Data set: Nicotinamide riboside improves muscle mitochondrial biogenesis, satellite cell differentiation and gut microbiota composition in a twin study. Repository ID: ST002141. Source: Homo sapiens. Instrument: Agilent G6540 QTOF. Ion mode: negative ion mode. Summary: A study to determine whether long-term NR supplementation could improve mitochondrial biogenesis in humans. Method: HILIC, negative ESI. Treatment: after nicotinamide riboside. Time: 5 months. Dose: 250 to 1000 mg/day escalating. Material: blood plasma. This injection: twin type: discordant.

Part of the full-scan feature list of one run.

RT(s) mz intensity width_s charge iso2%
252 406.996 1.2e3 13 - -
252 650.997 1.1e3 7 - -
252 575.002 9.5e2 7 - -
252 296.998 9.2e2 34 - -
252 642.997 9.1e2 43 - -
252 414.994 8.5e2 4 - -
252 747.003 8.5e2 10 - -
252 416.998 1.2e3 23 - -
252 230.987 1.1e3 31 - -
252 576.998 1.1e3 52 - -
252 426.993 1.1e3 14 - -
252 490.991 1.0e3 10 - -
252 757.001 9.1e2 13 - -
252 733.001 8.8e2 5 - -
252 592.995 8.8e2 13 - -
252 609.009 8.2e2 4 - -
253 444.986 1.3e3 18 - -
253 464.997 1.1e3 21 - -
253 341.001 1.1e3 15 - -
253 334.993 1.1e3 16 - -
253 382.995 1.1e3 21 - -
253 447.001 1.0e3 6 - -
253 579.000 1.0e3 10 - -
253 506.987 1.0e3 7 - -
253 388.990 1.0e3 4 - -
253 428.998 9.8e2 7 - -
253 203.082 9.2e2 3 - -
253 763.005 9.1e2 36 - -
253 713.004 9.1e2 33 - -
253 765.007 8.9e2 46 - -
253 781.004 8.8e2 21 - -
253 837.002 8.7e2 29 - -
254 324.993 1.1e3 61 - -
254 456.996 1.1e3 10 - -
254 581.001 1.1e3 11 - -
254 316.994 9.5e2 10 - -
254 384.991 9.4e2 6 - -
254 641.000 8.8e2 60 - -
254 606.992 8.7e2 14 - -
254 397.000 8.7e2 6 - -
254 748.991 8.4e2 5 - -
254 530.999 1.1e3 5 - -
254 252.991 1.0e3 8 - -
254 727.000 9.4e2 24 - -
254 637.004 9.4e2 7 - -
254 711.003 9.2e2 20 - -
255 552.997 1.2e3 15 - -
255 424.990 1.2e3 16 - -
255 476.993 1.0e3 12 - -
255 396.994 1.1e3 17 - -
255 384.995 1.1e3 19 - -
255 368.992 1.1e3 26 - -
255 250.995 9.9e2 23 - -
255 354.993 8.3e2 6 - -
255 318.992 8.3e2 9 - -
256 280.986 1.1e3 17 - -
256 638.997 8.4e2 7 - -
257 420.995 1.2e3 24 - -
257 400.995 1.1e3 16 - -
257 314.991 1.1e3 18 - -
257 422.999 9.9e2 7 - -
257 634.996 9.8e2 17 - -
257 332.996 9.8e2 28 - -
257 512.997 9.4e2 15 - -
257 378.997 9.4e2 7 - -
257 392.986 9.1e2 7 - -
257 658.995 9.5e2 18 - -
257 508.993 9.1e2 21 - -
257 496.990 9.1e2 6 - -
257 632.996 8.7e2 4 - -
257 718.996 8.2e2 8 - -
258 505.002 9.7e2 15 - -
258 402.991 9.4e2 10 - -
258 533.002 9.3e2 6 - -
258 482.999 9.1e2 4 - -
258 510.998 1.2e3 18 - -
258 436.996 1.1e3 10 - -
259 322.995 1.1e3 21 - -
259 502.995 1.0e3 13 - -
259 441.001 9.7e2 4 - -
259 630.994 8.8e2 9 - -
259 855.001 8.8e2 13 - -
259 428.993 8.2e2 8 - -
260 358.995 1.2e3 18 - -
260 597.000 1.1e3 11 - -
260 236.980 1.0e3 6 - -
260 291.004 1.0e3 5 - -
260 551.003 1.0e3 4 - -
260 540.992 9.7e2 4 - -
260 500.994 9.2e2 2 - -
260 793.002 8.3e2 18 - -
260 542.994 8.3e2 21 - -
260 422.994 1.1e3 13 - -
260 777.001 8.7e2 12 - -
260 861.006 8.3e2 40 - -
260 795.000 8.2e2 14 - -
261 646.993 1.1e3 4 - -
261 482.992 1.0e3 9 - -
261 550.993 8.5e2 7 - -
261 487.004 8.5e2 6 - -
